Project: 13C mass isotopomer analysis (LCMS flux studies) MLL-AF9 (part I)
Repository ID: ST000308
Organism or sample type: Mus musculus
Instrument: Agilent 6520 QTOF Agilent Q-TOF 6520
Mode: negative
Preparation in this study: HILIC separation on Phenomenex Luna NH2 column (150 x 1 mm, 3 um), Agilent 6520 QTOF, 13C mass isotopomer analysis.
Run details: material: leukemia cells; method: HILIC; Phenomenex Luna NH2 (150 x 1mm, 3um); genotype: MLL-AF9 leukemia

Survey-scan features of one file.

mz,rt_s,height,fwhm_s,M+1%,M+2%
545.452,269,1.6e3,50,-,-
849.654,269,1.4e3,16,-,-
613.185,270,1.3e3,19,-,-
74.007,271,3.0e3,30,-,-
171.058,271,1.7e3,25,-,-
853.275,271,1.5e3,42,-,-
815.554,271,1.5e3,42,-,-
794.310,271,1.5e3,38,-,-
719.216,272,2.3e3,51,-,-
907.537,272,1.9e3,43,-,-
661.199,272,1.6e3,45,-,-
539.325,272,1.4e3,23,-,-
661.544,273,2.1e3,37,-,-
539.142,273,1.9e3,47,-,-
291.102,273,1.8e3,31,-,-
623.283,273,1.8e3,27,-,-
391.289,273,1.3e3,35,-,-
173.116,274,2.4e3,21,-,-
277.154,274,1.7e3,28,-,-
360.120,274,1.6e3,66,-,-
223.028,274,1.4e3,30,-,-
370.071,274,1.4e3,32,-,-
680.611,276,1.6e3,34,-,-
249.112,277,3.1e3,33,-,-
286.100,277,3.0e3,54,-,-
211.086,277,2.1e3,20,-,-
117.034,277,1.7e3,32,-,-
345.093,278,3.6e3,24,-,-
201.113,278,1.4e3,24,-,-
419.091,278,1.3e3,25,-,-
467.154,279,4.1e3,5,31,-
798.535,279,1.2e3,31,-,-
740.515,280,4.0e3,23,34,-
287.097,280,1.4e3,34,-,-
701.568,280,1.3e3,5,-,-
544.448,281,4.3e3,50,-,-
147.044,281,3.6e3,25,-,-
568.492,281,1.7e3,36,-,-
581.074,281,1.5e3,60,-,-
445.129,281,1.4e3,18,-,-
806.496,281,1.3e3,29,-,-
177.090,281,1.3e3,33,-,-
388.819,281,1.2e3,12,-,-
492.342,282,3.8e3,44,-,-
171.101,283,3.0e3,39,-,-
171.060,283,1.7e3,15,-,-
621.299,285,2.6e3,33,-,-
329.190,285,2.3e3,32,-,-
345.093,286,2.8e3,8,-,-
493.340,286,1.6e3,48,-,-
185.116,286,1.4e3,31,-,-
527.315,287,1.6e3,45,-,-
227.199,287,1.4e3,35,-,-
176.044,287,1.2e3,45,-,-
716.439,288,2.4e3,27,-,-
130.061,288,1.9e3,13,-,-
187.096,290,1.3e3,19,-,-
129.088,291,2.8e3,17,-,-
145.086,291,1.8e3,28,-,-
709.621,292,1.5e3,11,-,-
117.073,292,1.4e3,34,-,-
396.087,292,1.4e3,16,-,-
670.607,293,1.9e3,28,-,-
159.101,293,1.8e3,20,-,-
623.314,293,1.3e3,25,-,-
764.518,294,3.7e3,11,-,-
321.077,294,2.0e3,16,-,-
571.465,294,1.8e3,15,-,-
281.247,294,1.6e3,56,-,-
551.389,294,1.5e3,40,-,-
546.128,295,2.4e3,19,-,-
389.304,295,1.8e3,30,-,-
239.074,296,1.9e3,19,-,-
660.559,296,1.9e3,14,-,-
786.514,296,1.5e3,48,-,-
137.024,297,2.2e3,24,-,-
204.085,297,1.9e3,20,-,-
798.530,298,2.4e3,62,-,-
817.535,299,4.4e3,40,-,-
867.544,299,3.2e3,70,-,-
595.287,300,3.7e3,43,-,-
468.151,300,3.2e3,24,36,32
724.508,300,1.9e3,44,54,-
753.535,301,2.2e3,61,-,-
711.623,301,1.3e3,32,66,-
61.989,302,3.2e3,25,-,-
754.528,302,1.5e3,50,-,-
710.612,302,1.3e3,34,-,-
501.415,303,2.3e3,58,-,-
345.095,303,1.7e3,52,-,-
755.539,303,1.4e3,34,-,-
810.518,305,2.0e3,39,-,-
868.546,305,1.9e3,39,-,-
214.065,305,1.3e3,8,-,-
811.501,305,1.2e3,14,-,-
797.525,306,4.9e3,61,-,-
841.547,306,2.5e3,13,-,-
662.227,306,2.2e3,19,58,-
263.139,306,1.3e3,44,-,-
796.523,306,1.3e3,7,-,-
